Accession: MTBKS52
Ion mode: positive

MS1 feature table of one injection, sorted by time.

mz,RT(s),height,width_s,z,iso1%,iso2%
485.034,90,1.9e1,3,-,-,-
588.074,90,1.9e1,3,-,-,-
320.151,90,1.5e1,5,-,-,-
426.024,90,1.5e1,4,-,-,-
215.026,90,3.3e1,3,-,-,-
431.954,90,1.8e1,5,-,-,-
247.133,91,5.1e1,3,-,-,-
147.034,91,4.7e1,5,-,-,-
589.073,91,3.2e1,3,-,-,-
442.987,91,1.7e1,4,-,-,-
193.039,91,1.7e1,3,-,-,-
175.029,91,4.2e1,6,-,-,-
383.087,91,1.5e1,6,-,-,-
116.076,91,1.2e1,2,-,-,-
406.153,92,3.8e1,4,-,-,-
189.126,92,2.0e1,4,-,-,-
189.045,92,1.8e1,7,-,-,-
363.550,92,1.3e1,4,-,-,-
187.117,92,2.5e1,6,-,-,-
261.068,92,1.4e1,5,-,-,-
544.129,93,3.9e1,5,-,-,-
396.030,93,1.4e1,3,-,-,-
305.580,93,9.1e0,3,-,-,-
338.101,93,5.7e1,5,-,-,-
568.145,93,3.1e1,4,-,-,-
201.967,93,1.7e1,9,-,-,-
291.957,93,1.6e1,4,-,-,-
293.580,93,1.0e1,5,-,-,-
229.161,94,5.1e1,4,-,-,-
348.080,95,3.5e1,6,-,-,-
127.047,95,1.2e1,7,-,-,-
158.970,96,1.7e1,5,-,-,-
115.041,98,1.2e1,6,-,-,-
187.110,98,1.0e1,5,-,-,-
130.055,98,5.5e1,8,-,-,-
155.007,98,1.5e1,4,-,-,-
128.954,99,1.3e1,7,-,-,-
130.969,99,1.2e1,6,-,-,-
143.039,99,1.6e1,7,-,-,-
145.931,99,1.0e1,3,-,-,-
127.043,100,2.0e1,5,-,-,-
229.971,100,1.0e1,3,-,-,-
113.971,101,2.6e1,12,-,-,-
102.097,101,1.7e1,5,-,-,-
139.010,101,1.5e1,6,-,-,-
170.085,102,1.5e1,4,-,-,-
381.084,102,3.7e1,6,-,-,-
524.197,102,2.3e1,5,-,-,-
246.150,104,1.4e1,4,-,-,-
524.206,105,2.5e1,3,-,-,-
157.019,105,1.1e1,3,-,-,-
117.938,106,9.1e0,3,-,-,-
102.094,107,2.2e1,6,-,-,-
130.973,107,1.5e1,2,-,-,-
276.008,107,9.1e0,6,-,-,-
141.964,107,5.6e1,7,-,-,-
158.965,108,2.4e1,13,-,-,-
121.069,108,2.0e1,7,-,-,-
166.064,108,4.9e1,9,-,-,-
696.088,109,4.0e1,3,-,-,-
308.091,110,1.4e1,4,-,-,-
159.037,111,1.7e1,4,-,-,-
525.209,111,1.4e1,4,-,-,-
143.038,111,9.4e0,3,-,-,-
124.048,112,1.0e1,4,-,-,-
484.123,113,5.1e1,4,-,-,-
524.204,113,4.5e1,5,-,-,-
408.009,113,4.0e1,4,-,-,-
148.058,113,2.4e1,7,-,-,-
219.138,113,3.6e1,7,-,-,-
538.127,113,2.5e1,6,-,-,-
307.591,114,5.1e1,3,-,-,-
830.306,114,1.6e1,5,-,-,-
232.021,114,1.3e1,4,-,-,-
322.091,114,2.8e1,4,-,-,-
159.029,114,1.5e1,5,-,-,-
143.124,114,9.3e0,6,-,-,-
260.173,115,4.6e1,4,-,-,-
247.136,115,5.3e1,5,-,-,-
205.040,115,3.5e1,8,-,-,-
169.019,115,3.3e1,4,-,-,-
158.967,115,2.4e1,6,-,-,-
128.960,115,1.1e1,4,-,-,-
142.054,116,1.5e1,4,-,-,-
636.089,117,9.1e0,4,-,-,-
260.166,118,5.7e1,3,-,-,-
241.163,118,5.4e1,10,-,-,-
128.955,118,1.4e1,5,-,-,-
270.114,119,3.9e1,5,-,-,-
219.138,120,4.6e1,3,-,-,-
130.972,120,1.4e1,5,-,-,-
113.973,120,2.8e1,4,-,-,-
182.080,120,1.8e1,5,-,-,-
155.010,120,1.3e1,4,-,-,-
102.092,121,1.5e1,2,-,-,-
233.153,121,5.6e1,3,-,-,-
385.271,122,2.9e1,4,-,-,-
116.074,122,2.6e1,7,-,-,-
474.223,123,3.7e1,4,-,-,-
136.069,123,2.7e1,4,-,-,-
253.124,124,1.5e1,3,-,-,-
435.221,124,1.4e1,4,-,-,-
143.124,125,9.1e0,4,-,-,-
182.086,125,9.1e0,5,-,-,-
261.153,126,5.6e1,3,-,-,-
171.112,126,1.4e1,3,-,-,-
317.184,126,1.3e1,4,-,-,-
141.961,127,5.0e1,9,-,-,-
184.069,127,4.1e1,5,-,-,-
215.147,128,1.4e1,6,-,-,-
111.026,128,1.2e1,8,-,-,-
422.118,130,2.7e1,4,-,-,-
102.094,130,1.9e1,10,-,-,-
478.119,130,4.9e1,5,-,-,-
262.159,131,2.3e1,3,-,-,-
338.092,131,9.1e0,5,-,-,-
481.114,131,4.8e1,3,-,-,-
221.097,132,2.3e1,4,-,-,-
120.091,132,1.2e1,4,-,-,-
155.005,132,2.5e1,7,-,-,-
158.967,133,3.7e1,17,-,-,-
288.213,133,1.0e1,3,-,-,-
269.119,134,3.1e1,2,-,-,-
160.083,135,4.4e1,5,-,-,-
491.209,135,1.7e1,4,-,-,-
130.970,135,1.9e1,7,-,-,-
306.049,135,1.9e1,4,-,-,-
206.108,135,1.5e1,5,-,-,-
318.172,136,1.3e1,3,-,-,-
209.047,137,3.7e1,4,-,-,-
147.080,137,9.6e0,5,-,-,-
303.154,138,2.3e1,4,-,-,-
130.976,138,2.1e1,4,-,-,-
102.097,138,2.0e1,4,-,-,-
356.025,138,1.7e1,6,-,-,-
128.958,139,2.4e1,5,-,-,-
141.056,139,2.2e1,3,-,-,-
130.052,139,1.0e1,5,-,-,-
120.085,139,9.8e0,7,-,-,-
284.154,140,9.1e0,4,-,-,-
102.094,140,2.0e1,6,-,-,-
111.021,141,1.3e1,3,-,-,-
275.112,142,1.6e1,6,-,-,-
130.970,142,2.5e1,7,-,-,-
271.082,142,2.4e1,5,-,-,-
127.072,142,1.9e1,4,-,-,-
348.199,143,1.2e1,4,-,-,-
215.144,143,3.4e1,6,-,-,-
376.185,143,2.0e1,4,-,-,-
162.027,145,1.9e1,3,-,-,-
321.103,145,5.6e1,3,-,-,-
112.962,145,1.0e1,4,-,-,-
158.966,146,4.9e1,14,-,-,-
187.067,146,2.8e1,3,-,-,-
169.053,146,4.3e1,3,-,-,-
113.971,146,3.5e1,4,-,-,-
121.088,146,1.2e1,5,-,-,-
111.025,147,1.1e1,5,-,-,-
182.973,148,1.2e1,5,-,-,-
128.956,149,2.1e1,8,-,-,-
116.075,150,2.8e1,3,-,-,-
464.097,151,9.1e0,5,-,-,-
111.020,152,1.1e1,10,-,-,-
107.053,153,3.2e1,4,-,-,-
103.056,153,4.1e1,3,-,-,-
432.252,154,1.2e1,3,-,-,-
158.008,154,9.1e0,7,-,-,-
137.065,155,4.7e1,3,-,-,-
379.168,155,1.9e1,2,-,-,-
434.166,155,6.0e1,6,-,-,-
452.176,155,2.9e1,3,-,-,-
746.390,155,2.0e1,4,-,-,-
158.964,156,3.8e1,5,-,-,-
130.971,156,2.6e1,7,-,-,-
288.201,156,1.9e1,6,-,-,-
338.104,156,3.7e1,8,-,-,-
128.957,156,2.9e1,7,-,-,-
100.512,156,9.1e0,4,-,-,-
362.196,157,2.5e1,4,-,-,-
102.095,157,2.2e1,10,-,-,-
398.165,157,1.9e1,3,-,-,-
141.963,158,6.1e1,11,-,-,-
158.969,158,4.2e1,3,-,-,-
332.188,158,3.1e1,4,-,-,-
169.057,158,3.6e1,5,-,-,-
308.093,158,2.7e1,5,-,-,-
114.976,158,9.1e0,8,-,-,-
370.005,159,4.4e1,4,-,-,-
195.134,159,2.1e1,4,-,-,-
318.197,160,3.9e1,5,-,-,-
132.110,160,1.5e1,5,-,-,-
391.199,160,1.0e1,4,-,-,-
120.082,161,2.2e1,4,-,-,-
123.051,161,1.2e1,3,-,-,-
141.966,161,5.6e1,3,-,-,-
202.110,162,4.8e1,3,-,-,-
222.132,162,9.1e0,3,-,-,-
304.188,162,2.4e1,2,-,-,-
145.936,162,1.1e1,5,-,-,-
272.167,163,1.7e1,3,-,-,-
173.134,164,3.1e1,2,-,-,-
201.128,164,2.9e1,3,-,-,-
132.105,164,1.7e1,3,-,-,-
116.075,164,1.3e1,5,-,-,-
158.012,164,1.0e1,5,-,-,-
360.215,165,2.4e1,3,-,-,-
158.086,165,2.6e1,8,-,-,-
247.125,166,1.5e1,5,-,-,-
331.010,166,2.5e1,5,-,-,-
186.963,166,1.2e1,6,-,-,-
404.161,167,4.7e1,8,-,-,-
516.235,167,3.8e1,6,-,-,-
322.217,167,3.0e1,4,-,-,-
449.233,168,2.0e1,3,-,-,-
461.230,168,1.1e1,5,-,-,-
158.967,169,5.0e1,17,-,-,-
159.037,170,3.2e1,5,-,-,-
132.106,171,3.4e1,3,-,-,-
128.959,171,2.7e1,10,-,-,-
157.141,171,1.5e1,3,-,-,-
234.156,171,2.5e1,2,-,-,-
204.151,171,1.7e1,3,-,-,-
189.131,172,5.1e1,4,-,-,-
116.077,173,1.1e1,5,-,-,-
113.969,174,4.6e1,33,-,-,-
155.007,174,2.5e1,10,-,-,-
361.216,174,1.6e1,4,-,-,-
102.095,175,2.3e1,23,-,-,-
135.104,176,4.1e1,4,-,-,-
342.224,176,4.5e1,4,-,-,-
135.107,176,3.3e1,3,-,-,-
110.022,178,1.3e1,6,-,-,-
358.193,179,2.4e1,3,-,-,-
189.060,179,1.7e1,2,-,-,-
128.955,179,2.5e1,5,-,-,-
205.060,179,1.6e1,3,-,-,-
158.969,180,4.5e1,7,-,-,-
130.972,183,3.0e1,22,-,-,-
373.250,183,2.6e1,3,-,-,-
111.023,183,1.6e1,17,-,-,-
299.104,183,2.3e1,3,-,-,-
700.157,184,3.3e1,2,-,-,-
128.960,184,2.8e1,4,-,-,-
198.001,185,1.4e1,3,-,-,-
149.047,185,1.1e1,3,-,-,-
155.004,186,2.3e1,10,-,-,-
295.166,186,1.8e1,5,-,-,-
265.162,187,4.3e1,3,-,-,-
309.164,187,1.3e1,3,-,-,-
158.010,188,1.1e1,4,-,-,-
158.967,189,4.9e1,15,-,-,-
700.159,189,3.4e1,5,-,-,-
186.966,189,1.8e1,4,-,-,-
111.023,189,1.6e1,5,-,-,-
416.251,189,1.1e1,3,-,-,-
186.960,191,1.9e1,6,-,-,-
146.065,192,4.9e1,3,-,-,-
223.118,192,3.7e1,4,-,-,-
190.084,192,3.3e1,3,-,-,-
353.094,193,5.3e1,4,-,-,-
209.098,193,2.3e1,4,-,-,-
483.048,193,4.1e1,5,-,-,-
411.096,193,2.5e1,2,-,-,-
442.027,193,2.2e1,3,-,-,-
335.088,193,1.8e1,3,-,-,-
158.091,194,2.1e1,6,-,-,-
599.155,195,2.7e1,5,-,-,-
102.093,196,1.7e1,11,-,-,-
111.020,196,1.7e1,3,-,-,-
102.096,197,2.5e1,13,-,-,-
727.216,197,2.3e1,6,-,-,-
332.212,198,2.5e1,3,-,-,-
374.236,198,4.9e1,4,-,-,-
128.955,198,2.6e1,8,-,-,-
374.240,199,4.1e1,5,-,-,-
171.072,199,4.5e1,2,-,-,-
130.970,199,3.0e1,26,-,-,-
227.172,201,1.6e1,3,-,-,-
732.163,201,1.4e1,3,-,-,-
145.089,202,2.1e1,4,-,-,-
321.106,202,1.4e1,5,-,-,-
190.058,202,4.6e1,3,-,-,-
418.260,202,9.0e0,2,-,-,-
743.208,203,2.5e1,5,-,-,-
525.246,203,1.3e1,5,-,-,-
158.009,203,1.1e1,8,-,-,-
111.023,203,2.6e1,17,-,-,-
111.985,203,1.2e1,6,-,-,-
158.003,204,1.1e1,5,-,-,-
130.974,205,2.6e1,8,-,-,-
128.958,205,2.5e1,14,-,-,-
569.111,205,1.2e1,4,-,-,-
113.969,206,4.8e1,42,-,-,-
102.096,206,2.2e1,8,-,-,-
147.051,207,4.4e1,5,-,-,-
423.231,207,1.1e1,4,-,-,-
599.166,208,1.1e1,3,-,-,-
316.231,209,4.6e1,2,-,-,-
583.174,209,5.0e1,4,-,-,-
473.284,210,2.9e1,3,-,-,-
391.202,211,1.1e1,5,-,-,-
744.210,213,1.5e1,4,-,-,-
468.055,213,1.4e1,4,-,-,-
594.807,213,5.4e1,3,-,-,-
117.094,213,4.3e1,2,-,-,-
127.080,213,4.3e1,2,-,-,-
102.094,214,2.2e1,14,-,-,-
403.234,214,1.1e1,4,-,-,-
439.199,214,4.8e1,3,-,-,-
142.967,214,1.1e1,3,-,-,-
245.192,215,3.4e1,4,-,-,-
377.191,215,2.1e1,3,-,-,-
182.990,215,1.2e1,6,-,-,-
293.127,215,4.9e1,4,-,-,-
460.280,215,1.1e1,5,-,-,-
680.073,216,3.6e1,3,-,-,-
1214.221,216,5.1e1,3,-,-,-
564.149,216,3.7e1,4,-,-,-
603.142,216,3.6e1,3,1,27,-
634.075,216,3.6e1,4,-,-,-
481.140,216,1.2e1,3,-,-,-
147.047,216,9.1e0,3,-,-,-
427.163,217,3.9e1,4,-,-,-
693.094,217,3.3e1,3,-,-,-
597.152,217,2.5e1,6,-,-,-
461.107,217,1.2e1,4,-,-,-
318.042,217,1.0e1,4,-,-,-
501.127,218,2.7e1,3,-,-,-
130.160,218,3.9e1,5,-,-,-
239.137,218,3.4e1,2,-,-,-
495.301,218,3.1e1,6,-,-,-
437.180,218,1.8e1,2,-,-,-
446.266,219,1.3e1,3,-,-,-
295.168,219,5.1e1,2,-,-,-
128.956,219,2.6e1,4,-,-,-
111.024,220,2.0e1,17,-,-,-
452.180,221,6.1e1,3,-,-,-
255.129,222,3.3e1,3,-,-,-
383.160,222,1.7e1,3,-,-,-
330.122,222,1.2e1,3,-,-,-
743.218,223,3.4e1,4,-,-,-
616.271,223,1.9e1,4,-,-,-
744.207,223,1.5e1,4,-,-,-
606.321,224,2.4e1,3,-,-,-
186.959,224,1.9e1,4,-,-,-
158.965,225,5.1e1,26,-,-,-
668.348,225,3.9e1,4,-,-,-
451.130,226,3.7e1,4,-,-,-
155.005,227,2.2e1,8,-,-,-
433.119,227,3.1e1,3,-,-,-
619.110,227,2.0e1,5,-,-,-
345.219,227,1.7e1,3,-,-,-
423.200,227,1.0e1,4,-,-,-
1214.207,228,5.0e1,6,-,-,-
614.153,228,3.0e1,4,-,-,-
635.074,228,2.6e1,3,-,-,-
332.227,228,2.0e1,3,-,-,-
394.233,228,1.0e1,3,-,-,-
680.075,228,4.8e1,5,-,-,-
607.612,228,4.2e1,4,-,-,-
177.059,228,1.8e1,4,-,-,-
102.095,229,1.9e1,6,-,-,-
609.111,229,2.6e1,4,-,-,-
128.959,229,2.4e1,9,-,-,-
115.969,229,9.4e0,5,-,-,-
141.966,230,5.5e1,7,-,-,-
608.111,231,5.7e1,5,-,-,-
635.084,231,5.3e1,3,-,-,-
603.133,231,4.4e1,8,-,-,-
1215.217,231,4.3e1,6,-,-,-
1741.467,231,3.8e1,6,-,-,-
615.150,231,1.4e1,7,-,-,-
406.182,231,5.4e1,4,-,-,-
1741.431,231,4.9e1,6,-,-,-
580.446,231,1.8e1,2,-,-,-
600.115,232,3.5e1,4,-,-,-
302.213,233,2.0e1,4,-,-,-
1184.238,233,2.0e1,3,-,-,-
1747.369,233,1.8e1,3,-,-,-
587.147,233,5.1e1,3,-,-,-
628.177,235,1.6e1,4,-,-,-
667.101,235,4.1e1,5,-,-,-
633.148,236,4.6e1,4,-,-,-
611.751,236,3.3e1,3,-,-,-
333.048,236,1.8e1,3,-,-,-
662.090,236,1.6e1,3,-,-,-
630.142,237,1.0e1,3,-,-,-
325.145,238,3.0e1,3,-,-,-
489.274,238,1.2e1,6,-,-,-
334.149,239,3.3e1,3,-,-,-
814.204,239,9.1e0,3,-,-,-
128.958,239,3.3e1,7,-,-,-
130.971,239,2.3e1,15,-,-,-
411.218,239,1.0e1,6,-,-,-
337.060,240,5.2e1,4,-,-,-
644.267,240,1.1e1,3,-,-,-
158.968,240,5.6e1,11,-,-,-
635.306,240,2.7e1,4,-,-,-
378.181,240,1.9e1,4,-,-,-
409.194,240,1.3e1,3,-,-,-
